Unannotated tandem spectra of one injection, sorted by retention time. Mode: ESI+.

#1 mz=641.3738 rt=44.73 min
M/Z	Height
194.9534	100
517.5230	34
623.6733	28
456.4800	15
596.5991	14
624.4660	12
583.3616	10
578.4752	10
577.7694	9
622.6677	9
581.4501	8
483.4887	8
560.5011	8
307.2218	6

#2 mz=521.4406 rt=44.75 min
M/Z	Height
503.3813	100
504.3716	46
476.4339	37
475.5145	13
505.2432	12
461.4550	11
463.4496	9
331.3997	6
447.3320	5
427.4050	5
448.3482	5
443.3293	5
375.3524	5
295.3312	4

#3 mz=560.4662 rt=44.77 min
M/Z	Height
461.3927	100
542.4196	48
497.2435	32
515.4211	28
543.4684	20
403.2382	10
500.5016	8
295.1559	8
502.3012	8
361.2837	8
430.5030	7
420.3263	7
525.4163	6
486.4957	6

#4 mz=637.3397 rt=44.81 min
M/Z	Height
431.1425	100
375.0921	43
581.2945	14
367.1876	12
432.1730	7
353.1529	6
311.1146	4
337.1638	4
417.1289	4
385.2020	4
281.0829	3
376.0769	2
319.0096	2
619.4515	2

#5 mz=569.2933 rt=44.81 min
M/Z	Height
457.1693	100
401.1065	21
513.2313	13
345.0421	1

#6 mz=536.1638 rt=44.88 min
M/Z	Height
299.0614	100
281.0508	82
149.0447	71
344.9758	36
415.0359	17
167.0551	17
359.0279	15
221.0837	14
326.9651	11
341.0173	10
225.0426	8
223.0631	7
147.0654	6
239.0943	5

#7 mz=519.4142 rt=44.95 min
M/Z	Height
501.4661	100
474.4590	86
500.6983	48
502.4356	35
461.3364	34
483.4536	30
459.3704	25
503.3346	19
387.4003	18
281.0440	17
484.4498	17
278.3213	16
265.3339	16
431.5200	14

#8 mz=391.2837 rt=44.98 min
M/Z	Height
148.9495	100
279.1161	94
113.1054	34
166.9886	21
261.1111	17
373.2394	6
279.9070	2
289.1618	2
233.0973	2
331.2816	1
346.2261	1
141.1484	1
328.3120	1

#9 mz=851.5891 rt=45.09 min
M/Z	Height
102.0549	100
819.4717	55
243.9953	53
184.0720	15
284.0237	11
820.4770	10
750.4443	8
279.2671	8
399.2274	8
181.0030	7
91.0531	7
552.4955	7
621.4085	7
245.1553	7

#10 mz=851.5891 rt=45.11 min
M/Z	Height
607.4901	100
806.4984	28
566.2654	27
324.2570	25
385.2411	14
496.2714	8
666.5109	4
465.2821	3
792.6183	3
819.5374	2
833.7240	2
788.6399	2
793.5699	2
567.2852	2

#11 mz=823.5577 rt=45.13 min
M/Z	Height
805.5258	100
638.6384	90
221.9576	42
305.9451	34
806.5938	32
764.6984	29
778.5580	29
629.0995	19
763.5613	19
723.5259	17
485.2426	16
724.5095	14
682.6174	14
706.5159	13

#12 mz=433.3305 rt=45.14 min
M/Z	Height
98.9841	100
149.0230	28
210.9498	14
208.9526	9
239.0003	2
313.2739	2
104.9921	1
123.1174	1
212.9456	1

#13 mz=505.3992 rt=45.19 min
M/Z	Height
460.2640	100
487.5172	65
445.3669	12
496.9651	12
429.2563	10
488.3893	10
446.8162	9
442.1957	8
489.2419	8
460.8685	7
447.4651	7
406.1916	7
366.2086	7
469.3850	6

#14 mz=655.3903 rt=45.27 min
M/Z	Height
638.5040	100
637.5461	95
194.9862	89
592.5611	70
595.3600	44
481.5242	39
610.6906	36
599.3336	29
369.4530	24
619.4166	24
582.0291	22
574.5767	22
341.3354	21
534.8175	20

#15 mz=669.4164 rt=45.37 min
M/Z	Height
613.3250	100
624.4444	94
571.6074	92
611.4919	58
651.6057	53
609.4836	31
623.4805	23
432.2231	22
504.2915	20
483.4899	20
545.6798	18
484.4924	18
563.5731	16
588.6502	15

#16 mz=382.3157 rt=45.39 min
M/Z	Height
103.0420	100
175.1110	51
337.3063	27
364.2894	21
346.4172	8
365.2291	8
319.2303	3
347.2709	3
325.3851	3
340.1861	3
119.0841	2
322.3309	2
327.2332	2
294.2462	2

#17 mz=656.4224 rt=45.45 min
M/Z	Height
500.2422	100
556.3046	72
499.2391	34
612.3666	16
555.3013	13
444.1797	4
118.0498	3
443.1785	2
611.3631	1

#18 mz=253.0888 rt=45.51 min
M/Z	Height
210.9988	100
235.1587	95
195.0100	80
193.0612	19
217.1947	16
169.0208	9
137.0859	7
175.1305	7
197.1064	7
151.0926	7
207.1731	6
177.1123	5
110.9568	5
179.1656	5

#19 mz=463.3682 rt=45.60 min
M/Z	Height
446.2597	100
445.4228	58
305.1486	45
291.1680	42
290.2092	37
304.1805	34
142.0956	29
141.1007	28
156.1183	28
463.3675	26
155.1169	24
289.1837	23
99.0888	22
85.0974	19

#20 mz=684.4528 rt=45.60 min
M/Z	Height
359.0282	100
429.0878	85
355.0695	84
341.0176	73
221.0838	42
225.0425	28
555.2996	27
149.0448	26
499.2395	20
239.0946	19
299.0618	18
285.0093	15
281.0513	13
400.9841	12

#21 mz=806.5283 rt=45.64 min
M/Z	Height
607.5378	100
183.9805	68
589.5387	60
788.6577	49
621.6776	43
194.9574	34
719.5533	31
705.5383	20
533.5490	16
621.0161	14
687.6046	13
787.9294	13
665.6007	11
625.6562	11

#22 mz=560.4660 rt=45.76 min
M/Z	Height
461.2929	100
542.4766	51
515.4437	33
560.4609	32
479.3186	13
543.4282	10
497.4328	10
472.4709	8
486.4431	6
516.2968	5
428.1260	5
430.4290	5
293.2056	5
532.3185	4

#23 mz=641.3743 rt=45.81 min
M/Z	Height
194.9844	100
623.4678	52
578.5458	41
517.6053	31
577.6571	23
560.6231	20
583.5316	19
581.5519	17
624.3356	17
596.5244	17
283.2844	15
567.4538	13
582.4568	12
456.4320	11

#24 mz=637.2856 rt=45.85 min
M/Z	Height
449.1432	100
581.2633	65
369.1577	20
450.1089	14
525.1866	13
393.0583	8
619.5571	7
591.5177	6
313.1184	5
311.0391	5
257.0202	5
582.0670	4

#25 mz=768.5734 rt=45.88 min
M/Z	Height
551.5023	100
198.9740	55
313.2736	15
239.2367	8
184.0733	8
216.9846	5
511.2397	5
95.0856	4
489.2580	4
512.2440	3
109.1013	3
199.9780	3
490.2603	3
123.1168	3

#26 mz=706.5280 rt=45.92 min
M/Z	Height
184.0085	100
184.9909	25
185.9865	12
688.5654	5
661.6974	4
643.5568	2
646.7015	1
521.5203	1

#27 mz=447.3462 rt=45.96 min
M/Z	Height
289.1160	100
141.0614	68
307.1848	25
85.1222	15
99.0883	15
148.9682	10
289.7550	3
288.0010	3
431.1761	2
83.0565	1

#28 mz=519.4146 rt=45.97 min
M/Z	Height
501.4958	100
474.3979	69
392.2896	32
503.1920	27
510.9791	24
461.3713	20
456.2744	20
502.4061	19
181.2007	18
457.5543	16
430.2694	15
413.2826	15
363.3005	13
289.2214	13

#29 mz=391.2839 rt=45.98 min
M/Z	Height
279.0716	100
148.9298	93
113.0655	30
261.0568	24
166.9572	20
71.0894	13
373.2639	7
279.7126	5
259.9238	3
346.1881	2
265.0341	1
251.1157	1
233.0648	1
328.2216	1

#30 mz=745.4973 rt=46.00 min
M/Z	Height
194.9502	100
551.5078	82
573.5094	45
591.5154	9
489.2561	4
727.4551	3
415.2309	3
507.3351	3
177.0070	2
574.5845	2
552.4376	1
647.4795	1

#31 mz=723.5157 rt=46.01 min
M/Z	Height
540.4735	100
146.9814	34
184.0730	29
500.4859	9
102.9805	6
309.1709	6
415.8830	5
169.8095	5
294.3483	5
363.9728	5
96.8751	4
394.9639	4

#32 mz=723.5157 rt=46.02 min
M/Z	Height
664.4712	100
705.6156	11
665.4681	11
540.6064	10
597.6251	9
364.2903	9
625.6763	7
706.4818	5
552.6392	5
360.2573	5
660.6364	4
365.1712	4
678.1575	3
184.0344	3

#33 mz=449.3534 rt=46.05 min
M/Z	Height
291.1464	100
290.1781	87
141.0627	65
142.0567	49
289.2535	42
309.1942	30
431.3868	29
308.3167	26
313.3520	19
99.0811	17
392.9365	13
404.3692	13
143.0936	12
148.9742	10

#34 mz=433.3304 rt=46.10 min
M/Z	Height
98.9841	100
149.0231	42
210.9499	18
208.9524	12
238.9986	3
320.9203	2
212.9485	2
322.9158	2
200.1162	1
140.0149	1

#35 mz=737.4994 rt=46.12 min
M/Z	Height
184.0731	100
185.0768	32
186.0775	20
118.0498	18
596.4729	9
565.5024	9
737.4993	7
565.8556	4
223.1215	4
171.9922	4
154.0575	4
286.2132	3
216.8753	3
606.3847	3

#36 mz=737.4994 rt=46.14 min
M/Z	Height
596.5134	100
719.5066	26
184.0763	19
679.4796	13
565.5363	11
552.6385	10
620.5735	9
619.5479	7
186.2049	6
674.5262	5
595.6920	5
720.5460	5
639.5430	4
677.7031	4

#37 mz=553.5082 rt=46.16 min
M/Z	Height
239.1870	100
240.1804	83
241.1517	26
313.1813	24
508.5147	17
535.3253	13
222.2272	11
123.0651	11
137.1406	10
221.1249	10
536.2846	9
124.1058	8
125.0880	6
152.1761	6

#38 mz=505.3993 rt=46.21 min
M/Z	Height
460.3320	100
487.4868	72
283.1079	31
445.3977	27
488.4627	15
469.4619	13
281.1740	13
417.1729	13
446.5141	10
459.3668	9
391.4300	8
282.1889	7
447.4022	7
429.3647	7

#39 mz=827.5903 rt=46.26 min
M/Z	Height
102.0549	100
243.9952	54
794.4684	23
284.0265	22
124.9374	15
184.0729	15
795.4699	13
198.9738	11
211.9693	10
522.2554	9
279.2673	8
305.9799	8
399.2270	7
725.4517	6

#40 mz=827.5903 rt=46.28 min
M/Z	Height
583.5320	100
782.4672	32
542.2975	31
324.2567	26
361.2256	14
767.5542	9
496.2885	7
809.6245	7
768.5061	7
441.2940	3
764.5332	3
769.5431	3
287.1775	2
541.6552	2

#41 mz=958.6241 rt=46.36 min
M/Z	Height
653.6982	100
940.7865	27
652.6959	17
651.7130	17
898.4539	15
912.8010	13
941.5381	13
900.7911	9
286.9787	8
876.7904	8
782.6659	8
798.5750	7
922.6064	7
913.7887	7

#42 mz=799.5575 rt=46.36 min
M/Z	Height
184.0730	100
219.1738	65
193.0368	48
363.1791	28
163.1118	11
189.1270	10
799.5510	10
234.1598	9
552.5027	8
307.1149	7
185.0778	6
479.8387	5
655.5350	5
636.1365	5

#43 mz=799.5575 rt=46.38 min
M/Z	Height
743.4723	100
581.3629	84
781.3978	82
607.5924	53
552.5630	43
614.6450	42
754.5063	42
687.4454	35
741.5168	30
525.3320	26
363.1757	21
739.5787	21
530.2988	19
740.6708	19

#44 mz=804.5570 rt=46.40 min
M/Z	Height
184.0113	100
221.9957	46
703.5314	43
619.6207	16
605.6769	11
564.3330	10
786.7402	9
583.6262	8
745.5615	5
184.8424	4
744.3889	3
463.3433	2
786.0072	2
787.6559	2

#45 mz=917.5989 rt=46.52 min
M/Z	Height
799.5110	100
564.3911	58
219.1403	58
899.7700	52
194.9915	41
470.4473	39
686.4115	24
629.8959	18
732.5635	17
469.4482	16
861.7351	16
524.4235	16
743.6340	16
632.3531	15

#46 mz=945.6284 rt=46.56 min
M/Z	Height
624.4249	100
219.1123	26
279.0632	19
799.5864	16
362.0829	16
945.6169	11
927.6534	10
261.1420	9
725.5125	9
783.4454	8
845.7506	7
564.5682	6
826.5247	6
743.5746	6

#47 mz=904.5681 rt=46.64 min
M/Z	Height
599.5378	100
846.6208	56
768.6749	56
886.6772	56
887.7307	46
819.8105	21
844.6809	19
605.7523	18
345.4150	18
841.7196	17
823.7025	17
783.6050	16
812.5786	15
817.7168	13

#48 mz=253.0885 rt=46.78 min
M/Z	Height
211.0040	100
235.1483	98
195.0788	65
207.1421	16
217.1879	14
197.1081	12
168.9015	11
179.2051	8
193.0976	8
123.1088	7
151.1798	6
161.1194	5
110.9915	5
177.1192	5

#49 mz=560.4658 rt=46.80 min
M/Z	Height
461.2997	100
542.4450	88
515.2101	41
543.4218	29
479.2493	21
430.3398	20
502.3614	19
497.3265	16
550.9391	16
361.3303	12
500.1616	11
451.3620	11
524.4144	11
525.2927	10

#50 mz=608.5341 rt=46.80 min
M/Z	Height
184.0730	100
104.1069	46
590.4529	9
109.1014	5
100.1120	4
97.1008	3
97.0651	2
95.0856	2
203.2281	2
96.8926	2
93.0516	2
439.3663	2
381.8635	2
340.3643	2

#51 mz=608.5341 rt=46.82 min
M/Z	Height
590.4918	100
591.4764	37
563.4598	34
550.4520	29
184.0193	19
545.4995	15
548.5187	9
478.4618	5
527.5236	5
509.3359	5
573.5908	5
572.6013	4
267.2468	4
423.4438	4

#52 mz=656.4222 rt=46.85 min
M/Z	Height
499.2391	100
555.3013	65
611.3636	15
443.1766	5

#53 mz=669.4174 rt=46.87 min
M/Z	Height
611.3783	100
624.4397	36
651.5118	21
623.4689	18
571.5301	18
612.3379	15
563.7559	13
613.4986	12
605.6075	11
606.5063	10
545.4897	10
484.4701	10
650.6805	9
311.3029	8

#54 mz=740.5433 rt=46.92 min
M/Z	Height
695.4467	100
647.4988	20
599.5432	14
722.6307	14
639.5413	11
677.6118	9
377.3198	6
723.4663	6
682.5741	5
696.7150	3
681.4796	3
503.2604	3
364.2920	3
559.4996	3

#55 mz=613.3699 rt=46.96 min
M/Z	Height
501.2459	100
500.2425	49
557.3084	22
445.1830	10
444.1798	8
499.2389	6
556.3060	5
613.3724	2
443.1760	2
356.0701	1
357.0676	1

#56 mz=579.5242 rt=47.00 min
M/Z	Height
266.2113	100
265.2209	60
240.2893	55
267.2181	52
239.2034	34
248.2633	23
322.3299	20
323.3391	18
247.2474	17
321.2770	13
165.1751	13
561.4588	13
123.0673	11
151.1732	10

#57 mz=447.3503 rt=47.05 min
M/Z	Height
289.1183	100
141.0645	67
307.1289	28
85.0992	15
99.0962	15
148.9563	6
431.0872	2
83.0746	2
307.8221	1
429.3975	1
167.0357	1

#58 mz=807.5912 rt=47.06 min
M/Z	Height
184.0730	100
195.0356	29
116.9678	16
185.0766	14
196.0392	8
186.0772	8
124.9997	4
117.9707	2
577.5179	2
609.5188	1
102.0551	1
98.9840	1
286.9625	1

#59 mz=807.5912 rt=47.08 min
M/Z	Height
183.9729	100
194.9996	73
525.2224	50
789.6608	47
577.6338	29
653.5511	27
231.0410	27
185.0536	24
195.9849	19
196.9247	12
790.5967	12
622.7608	12
185.9868	11
748.6664	10

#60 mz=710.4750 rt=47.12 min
M/Z	Height
499.2388	100
100.1121	45
443.1761	17
555.3010	14
591.3576	2
647.4210	1
387.1146	1
611.3648	1

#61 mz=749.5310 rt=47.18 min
M/Z	Height
184.0728	100
185.0762	12
499.2237	11
176.9434	5
527.3812	4
100.1120	4
254.9172	4
306.1245	4
490.7043	4
624.5223	4
396.9650	4
138.8754	3
332.8803	3
262.9124	3

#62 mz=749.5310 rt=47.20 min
M/Z	Height
577.7089	100
731.5107	82
578.6388	61
184.0611	53
732.5165	39
606.5990	35
690.6713	27
691.5643	25
650.5616	25
364.3530	23
564.5371	22
707.4415	19
365.2825	17
686.6577	17

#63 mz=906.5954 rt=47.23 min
M/Z	Height
429.1201	100
354.9863	43
889.7947	36
601.7004	28
848.6244	25
888.9397	20
430.1232	20
846.5450	17
286.9768	14
861.7177	13
341.0165	13
591.6088	11
621.6835	10
577.5547	8

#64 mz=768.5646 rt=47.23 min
M/Z	Height
551.5017	100
184.0729	55
313.2736	11
627.5317	5
239.2376	4
109.1011	2
709.4196	2
531.7255	2
341.3038	2
192.0013	2
407.7248	1
498.5148	1
490.6965	1
309.0188	1

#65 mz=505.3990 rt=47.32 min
M/Z	Height
487.5013	100
460.2834	97
488.3296	35
445.3515	24
459.4099	17
403.1934	14
469.4504	13
496.9169	11
447.1108	11
449.4001	9
442.4045	9
221.1444	9
235.0902	7
431.3729	7

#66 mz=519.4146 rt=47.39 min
M/Z	Height
474.4828	100
501.4491	67
502.3222	30
503.0679	17
456.2901	16
459.3812	14
461.3614	14
473.5173	11
462.5276	7
460.4413	7
457.4737	7
445.4466	7
281.0517	6
341.2792	6

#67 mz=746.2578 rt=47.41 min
M/Z	Height
575.4985	100
431.0544	86
669.1831	82
430.1018	50
429.0523	47
683.3359	46
357.0907	39
447.1891	38
184.0519	31
355.1158	19
728.4600	19
445.1263	18
373.0645	16
668.3199	16

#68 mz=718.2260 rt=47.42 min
M/Z	Height
669.1541	100
431.0818	62
683.1865	61
184.0345	32
429.0976	31
447.1241	29
430.1722	26
371.1542	14
357.1644	13
373.1907	13
446.1983	11
355.0583	11
356.1490	10
700.5768	9

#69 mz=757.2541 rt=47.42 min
M/Z	Height
184.0729	100
185.0764	22
146.9815	14
186.0771	11
551.4961	4
627.4595	3
552.4966	3
125.0005	3
573.4833	3
448.9229	3
435.6828	3
329.2284	3
219.1983	3
111.8890	2

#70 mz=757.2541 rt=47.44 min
M/Z	Height
183.9921	100
698.5498	87
697.5704	79
739.7046	37
738.8188	30
185.0929	16
721.5316	15
574.6742	14
699.5149	9
696.7550	9
693.0586	8
573.6744	8
740.6349	8
712.5258	8

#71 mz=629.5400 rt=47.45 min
M/Z	Height
342.3040	100
343.2750	59
341.3092	53
270.2051	6
269.2264	5
629.5442	5
344.1708	4
611.6349	3
203.0809	3
271.1723	3
396.3200	3
204.1081	2
345.2552	2
566.5470	1

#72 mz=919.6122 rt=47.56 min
M/Z	Height
624.3751	100
901.7174	15
799.6519	12
219.1900	10
625.1193	7
579.3807	6
787.5737	5
564.3907	5
659.5521	4
793.5959	4
526.2904	4
883.9091	3
856.8359	3
861.5149	2

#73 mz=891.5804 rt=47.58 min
M/Z	Height
873.5988	100
874.4297	98
706.5914	87
799.5627	85
219.1401	77
846.4894	63
831.6156	49
592.4947	48
719.8113	35
628.6146	33
688.7542	33
564.5073	31
717.7026	29
817.7876	29

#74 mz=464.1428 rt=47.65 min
M/Z	Height
361.0250	100
343.0143	53
431.0861	24
149.0446	21
360.0284	19
359.0253	8
342.0174	8
172.1671	6
220.2217	6
119.9059	6
173.9823	5
344.9943	5
394.7620	5

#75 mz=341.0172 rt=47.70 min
M/Z	Height
324.9973	100
285.2523	22
323.2438	17
322.2435	13
325.9492	13
281.1984	12
295.1661	12
97.1071	10
123.1409	10
95.0563	9
299.2360	7
137.1577	6
296.3399	6
109.0671	6

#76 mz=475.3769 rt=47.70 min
M/Z	Height
149.0232	100
155.0106	18
136.9998	13
339.2900	8
211.0363	6
296.9069	4
387.0229	4
109.1020	4
143.8952	4
250.1045	4
313.2121	4
95.0261	4
389.3132	4
369.9223	4

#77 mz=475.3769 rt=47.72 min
M/Z	Height
303.1410	100
307.1962	87
141.0825	79
289.1982	68
99.1030	65
317.1446	54
321.2101	52
155.1228	51
335.2719	43
419.2658	33
169.1937	29
457.4145	28
339.3379	17
149.0440	14

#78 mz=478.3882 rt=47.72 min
M/Z	Height
95.0856	100
100.1120	92
184.0728	84
97.0654	60
149.0228	58
109.1010	55
123.0804	47
365.3042	36
347.8012	35
112.8700	34
351.1057	34
467.1007	34
140.1410	32
274.2669	30

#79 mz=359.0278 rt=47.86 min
M/Z	Height
314.2809	100
341.3327	76
296.2938	33
313.1583	33
342.2979	25
340.3064	18
247.2800	14
317.1371	12
301.3238	11
303.1830	9
299.2623	9
161.1369	8
245.2489	7
343.1775	7

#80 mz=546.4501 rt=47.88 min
M/Z	Height
528.4874	100
447.3119	80
529.4104	68
483.3137	26
501.3054	14
510.5097	12
441.3497	9
465.2999	7
511.4506	6
458.4129	5
487.4034	5
485.8352	5
470.2606	5
212.1059	5

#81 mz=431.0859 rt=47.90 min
M/Z	Height
343.0741	100
342.0817	34
341.0844	21
321.0068	3
361.0504	2
318.9934	1

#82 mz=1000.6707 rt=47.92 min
M/Z	Height
982.7303	100
915.5337	93
932.5012	74
772.7081	66
712.6288	66
942.0605	55
627.6919	48
580.3403	46
861.9750	42
793.6902	40
616.3833	39
637.4780	39
958.3979	34
955.1239	34

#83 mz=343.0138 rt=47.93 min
M/Z	Height
343.0154	100
326.9837	58
325.9866	21
91.0576	2
324.9796	2
93.0543	1
313.7370	1
166.9159	1
169.9836	1
193.0641	1

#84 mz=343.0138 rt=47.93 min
M/Z	Height
326.9716	100
326.1198	39
327.9650	35
325.2933	29
297.3487	26
298.2357	16
243.1710	11
231.1835	7
285.2903	7
269.2181	7
283.3283	6
137.1282	6
255.2175	5
268.3368	5

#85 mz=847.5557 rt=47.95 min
M/Z	Height
662.6179	100
829.6161	36
675.5344	33
830.7114	24
788.6637	17
565.4424	14
784.3364	14
787.5974	13
576.5675	13
566.2478	12
184.0322	10
461.2464	9
749.7003	8
564.3717	8

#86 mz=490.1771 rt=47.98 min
M/Z	Height
445.2353	100
472.5198	29
427.3415	19
471.5666	14
473.3482	12
432.2885	7
409.0421	7
430.1886	6
139.0362	6
391.3266	6
431.1544	5
481.2015	5
393.2523	5
401.9540	5

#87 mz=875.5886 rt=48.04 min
M/Z	Height
624.4634	100
799.5427	66
577.5963	22
783.5699	19
219.1218	17
564.3878	17
743.5481	12
690.7743	9
362.0705	8
828.4956	6
579.4346	6
742.5256	6
857.7915	5
787.6003	4

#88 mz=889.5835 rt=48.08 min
M/Z	Height
629.5881	100
871.7307	40
627.5687	30
704.7122	28
753.7196	25
628.6871	24
804.7992	24
829.6500	16
802.6702	16
831.6901	13
830.5000	13
701.7715	10
813.5033	9
845.9470	9

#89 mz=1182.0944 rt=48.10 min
M/Z	Height
1165.1539	100
701.0885	74
601.0236	71
573.1316	30
673.0972	20
1164.1064	13
1123.4595	6
1151.7411	5
853.7156	5
701.7036	5
1124.5752	4
1096.7323	4
804.8020	4
932.6907	4

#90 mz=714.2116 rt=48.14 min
M/Z	Height
371.0961	100
355.1017	60
655.4963	46
573.5374	17
696.6843	13
695.8108	6
372.8863	6
669.2981	5
654.5844	3
266.9448	3
656.5823	3
454.5379	2
616.4241	2
531.5630	2

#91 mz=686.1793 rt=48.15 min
M/Z	Height
355.0695	100
359.0272	66
361.0254	57
341.0168	36
343.0167	36
149.0446	35
357.0663	32
221.0831	31
299.0616	29
285.0103	28
360.0278	26
431.0886	26
225.0433	22
429.0877	19

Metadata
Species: Mus musculus
Instrument: LTQ Orbitrap Velos Pro
Method: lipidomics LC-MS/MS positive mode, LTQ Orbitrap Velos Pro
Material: lung
Time: 1 days
Dataset: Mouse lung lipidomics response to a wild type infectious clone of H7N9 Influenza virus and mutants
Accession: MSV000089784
